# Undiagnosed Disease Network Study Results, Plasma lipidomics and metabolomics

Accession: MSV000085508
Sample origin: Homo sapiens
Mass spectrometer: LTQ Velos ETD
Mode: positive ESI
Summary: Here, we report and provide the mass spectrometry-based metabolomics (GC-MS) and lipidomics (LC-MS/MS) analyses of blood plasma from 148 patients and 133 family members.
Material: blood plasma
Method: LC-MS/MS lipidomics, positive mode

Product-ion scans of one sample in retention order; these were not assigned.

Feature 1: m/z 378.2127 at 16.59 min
[95.103,12]
[99.099,50]
[101.070,25]
[111.107,16]
[113.100,23]
[115.050,40]
[123.072,17]
[141.035,17]
[157.023,38]
[171.155,11]
[195.200,14]
[248.198,21]
[318.111,24]
[343.202,21]
[359.440,17]
[360.261,100]
[361.233,95]
[369.330,22]

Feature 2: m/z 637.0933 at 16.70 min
[147.066,17]
[149.045,71]
[167.056,10]
[221.085,35]
[239.096,12]
[281.052,15]
[299.062,13]
[326.967,7]
[341.017,4]
[344.977,12]
[359.030,4]
[400.983,3]
[415.037,16]
[460.952,100]
[475.004,13]
[478.961,6]
[549.020,5]
[581.246,7]

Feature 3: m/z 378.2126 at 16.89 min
[97.087,28]
[99.126,41]
[101.129,12]
[109.110,11]
[113.070,30]
[115.071,34]
[141.086,17]
[157.132,48]
[159.081,12]
[195.160,12]
[248.127,25]
[301.180,10]
[318.215,20]
[320.202,15]
[343.147,14]
[359.272,14]
[360.260,100]
[361.191,78]

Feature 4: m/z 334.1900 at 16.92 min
[97.117,27]
[109.010,15]
[113.093,13]
[115.151,19]
[123.146,8]
[131.135,9]
[149.150,13]
[157.122,18]
[167.203,9]
[169.193,18]
[171.173,18]
[187.042,9]
[215.163,30]
[274.181,23]
[276.186,10]
[299.188,14]
[316.186,63]
[317.175,100]

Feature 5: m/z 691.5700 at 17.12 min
[125.000,4]
[184.074,100]
[185.077,27]
[186.078,12]

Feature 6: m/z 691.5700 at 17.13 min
[184.030,100]
[185.081,29]
[186.043,10]
[571.662,2]
[592.630,8]
[593.598,11]
[672.651,6]
[673.651,14]

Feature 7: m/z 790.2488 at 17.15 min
[124.999,5]
[149.045,11]
[184.074,100]
[223.063,7]
[225.043,6]
[237.079,48]
[267.000,9]
[281.051,29]
[285.010,19]
[299.062,21]
[341.018,28]
[355.071,72]
[359.028,27]
[415.038,8]
[429.089,11]
[444.220,5]
[607.460,5]
[731.434,5]

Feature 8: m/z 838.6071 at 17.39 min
[476.441,4]
[502.352,4]
[524.344,5]
[652.588,3]
[653.593,100]
[655.469,5]
[708.419,3]
[740.775,3]
[761.801,2]
[778.638,13]
[779.511,10]
[780.597,61]
[802.650,5]
[803.598,4]
[820.542,8]
[821.638,6]

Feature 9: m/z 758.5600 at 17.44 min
[184.034,100]
[185.009,24]
[186.006,7]
[698.402,3]
[699.455,4]

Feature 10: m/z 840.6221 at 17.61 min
[500.448,3]
[502.329,9]
[560.391,2]
[653.684,2]
[655.622,14]
[657.589,10]
[658.552,3]
[778.581,2]
[780.668,9]
[781.586,31]
[782.681,100]
[796.760,5]
[804.674,8]
[805.663,3]
[811.826,3]
[820.905,4]
[822.621,5]
[823.542,6]

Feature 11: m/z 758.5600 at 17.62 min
[184.045,100]
[185.030,22]
[186.035,6]

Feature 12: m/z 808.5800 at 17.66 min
[184.063,100]
[185.037,17]
[186.115,2]
[623.612,2]
[624.565,6]
[747.567,15]
[748.590,70]
[749.570,18]

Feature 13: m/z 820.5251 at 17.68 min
[162.956,100]
[184.074,21]
[185.077,3]
[319.195,6]
[542.292,4]
[599.504,18]
[637.462,4]
[761.451,52]
[820.521,23]

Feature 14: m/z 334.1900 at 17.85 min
[99.042,10]
[111.143,12]
[113.147,17]
[115.029,24]
[122.952,7]
[149.104,10]
[155.159,9]
[157.128,15]
[167.133,10]
[169.158,16]
[171.112,17]
[204.121,7]
[215.182,43]
[274.151,11]
[276.256,7]
[299.107,21]
[316.218,83]
[317.156,100]

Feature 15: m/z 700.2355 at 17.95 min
[120.966,7]
[149.045,10]
[164.009,12]
[207.032,2]
[223.064,17]
[225.043,11]
[267.000,14]
[281.051,27]
[285.010,38]
[299.062,24]
[339.040,2]
[341.018,5]
[355.071,100]
[359.030,4]
[371.103,3]
[536.476,10]
[537.478,3]
[558.459,8]

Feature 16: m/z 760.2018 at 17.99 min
[149.045,5]
[184.074,63]
[185.077,19]
[186.078,16]
[207.033,6]
[223.064,47]
[225.043,22]
[267.000,13]
[281.052,48]
[285.010,32]
[297.083,4]
[299.062,39]
[341.019,15]
[355.071,100]
[359.029,14]
[371.102,4]
[415.037,2]
[429.089,11]

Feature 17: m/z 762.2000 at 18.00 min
[184.074,21]
[223.064,62]
[224.064,15]
[225.045,30]
[267.000,16]
[281.051,54]
[282.052,18]
[283.049,25]
[285.010,37]
[287.007,17]
[299.062,43]
[300.062,14]
[301.059,23]
[341.017,11]
[355.071,100]
[356.071,50]
[357.068,83]
[431.088,12]

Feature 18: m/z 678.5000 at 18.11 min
[95.085,5]
[109.101,4]
[121.101,2]
[123.118,3]
[133.086,6]
[184.074,25]
[209.190,4]
[210.194,5]
[247.206,4]
[255.232,4]
[291.231,5]
[311.297,4]
[407.159,3]
[535.473,10]
[536.477,12]
[537.479,100]
[678.495,10]

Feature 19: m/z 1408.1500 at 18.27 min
[685.672,2]
[686.641,3]
[703.725,87]
[704.619,100]
[705.575,20]
[717.622,4]
[718.645,4]
[886.775,59]
[887.689,78]
[888.617,21]

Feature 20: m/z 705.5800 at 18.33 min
[125.000,3]
[184.074,100]
[185.077,25]
[186.078,10]

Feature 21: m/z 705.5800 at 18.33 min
[184.073,100]
[185.064,27]
[186.097,8]
[686.700,6]
[687.670,12]

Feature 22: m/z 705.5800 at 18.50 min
[125.000,5]
[184.074,100]
[185.077,28]
[186.078,12]

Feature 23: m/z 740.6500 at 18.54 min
[184.056,100]
[185.031,24]
[186.051,8]
[599.632,6]
[710.606,6]
[711.267,8]
[721.772,2]
[722.772,16]
[723.627,3]

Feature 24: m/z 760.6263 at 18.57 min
[146.982,10]
[184.074,34]
[185.077,8]
[186.078,3]
[537.571,2]
[555.582,2]
[577.564,100]
[578.569,3]
[701.557,48]
[760.632,4]

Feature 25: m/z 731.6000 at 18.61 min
[184.065,100]
[185.074,30]
[186.081,13]
[682.196,8]
[713.654,18]

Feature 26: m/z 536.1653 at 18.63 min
[147.066,12]
[149.045,54]
[167.056,8]
[221.085,14]
[223.064,11]
[225.044,4]
[239.095,5]
[281.052,100]
[299.062,81]
[326.966,12]
[341.018,14]
[344.977,20]
[355.071,3]
[359.029,13]
[415.037,57]
[503.109,3]

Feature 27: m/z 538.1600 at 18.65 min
[147.066,19]
[149.045,93]
[151.042,23]
[221.085,18]
[223.066,13]
[281.052,89]
[282.052,43]
[283.049,94]
[299.062,71]
[300.063,32]
[301.060,81]
[328.963,13]
[343.016,20]
[346.974,26]
[361.027,18]
[415.037,15]
[416.038,19]
[417.036,100]

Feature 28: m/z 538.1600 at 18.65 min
[281.093,8]
[282.059,5]
[283.055,9]
[301.065,2]
[504.079,5]
[505.150,37]
[520.348,20]
[521.174,100]

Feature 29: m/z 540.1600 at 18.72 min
[149.045,63]
[151.042,44]
[223.080,13]
[281.052,25]
[282.052,29]
[283.049,100]
[284.049,34]
[285.046,42]
[299.062,23]
[300.062,24]
[301.059,79]
[302.060,29]
[303.057,33]
[346.974,18]
[348.972,15]
[417.036,27]
[418.035,24]
[419.033,80]

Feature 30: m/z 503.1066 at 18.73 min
[147.066,22]
[149.045,100]
[167.056,14]
[221.085,24]
[239.095,8]
[281.051,81]
[299.062,69]
[326.966,25]
[341.018,21]
[344.977,41]
[359.029,17]
[415.037,52]
